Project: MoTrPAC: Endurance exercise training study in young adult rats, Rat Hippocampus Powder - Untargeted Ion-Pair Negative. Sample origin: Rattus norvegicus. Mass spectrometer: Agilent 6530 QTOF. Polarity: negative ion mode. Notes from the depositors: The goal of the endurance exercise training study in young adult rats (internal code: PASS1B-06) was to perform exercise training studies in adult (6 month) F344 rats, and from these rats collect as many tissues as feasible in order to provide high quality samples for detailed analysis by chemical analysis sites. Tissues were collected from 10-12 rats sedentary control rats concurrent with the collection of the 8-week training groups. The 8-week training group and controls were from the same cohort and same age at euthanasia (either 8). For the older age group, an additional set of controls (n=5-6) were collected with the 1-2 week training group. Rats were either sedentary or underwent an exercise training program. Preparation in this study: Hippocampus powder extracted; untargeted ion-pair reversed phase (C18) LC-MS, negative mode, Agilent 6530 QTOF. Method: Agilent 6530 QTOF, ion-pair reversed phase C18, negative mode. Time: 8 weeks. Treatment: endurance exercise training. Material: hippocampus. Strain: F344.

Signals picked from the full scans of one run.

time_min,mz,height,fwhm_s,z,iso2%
1.66,786.005,1.8e3,10,-,-
1.66,1084.011,1.5e3,11,1,77
1.66,801.973,1.4e3,6,-,-
1.66,949.006,1.3e3,11,-,-
1.66,803.967,1.2e3,7,-,-
1.66,807.992,1.1e3,17,-,-
1.66,660.957,1.1e3,7,-,-
1.68,942.993,1.5e3,9,-,-
1.68,481.985,1.5e3,5,-,-
1.71,243.063,2.7e3,7,-,-
1.73,940.000,1.1e3,25,-,-
1.75,111.020,4.6e3,6,-,-
1.75,491.019,1.5e3,10,-,-
1.78,145.062,1.4e3,10,-,-
1.78,481.994,1.4e3,9,-,-
1.78,409.016,1.2e3,9,-,-
1.78,581.971,1.2e3,10,-,-
1.78,469.032,1.1e3,9,-,-
1.80,319.077,4.2e3,6,-,-
1.80,477.065,2.1e3,9,-,-
1.80,488.012,1.7e3,10,-,-
1.80,559.068,1.7e3,5,-,-
1.80,585.982,1.1e3,10,-,-
1.81,148.044,4.0e3,8,-,-
1.81,230.047,3.9e3,7,-,-
1.81,306.033,2.1e3,7,-,-
1.81,388.037,1.9e3,6,-,-
1.81,233.022,1.8e3,9,-,-
1.81,375.135,1.7e3,8,-,-
1.81,646.000,1.6e3,7,1,37
1.81,406.009,1.5e3,8,-,-
1.83,470.039,2.4e3,10,-,-
1.83,464.021,1.3e3,7,-,-
1.83,490.009,1.2e3,11,-,-
1.83,552.041,1.2e3,8,-,-
1.83,565.991,1.2e3,16,-,-
1.83,573.018,1.2e3,9,-,-
1.83,324.007,1.1e3,8,-,-
1.85,570.015,1.4e3,8,-,-
1.86,299.007,1.8e3,14,-,-
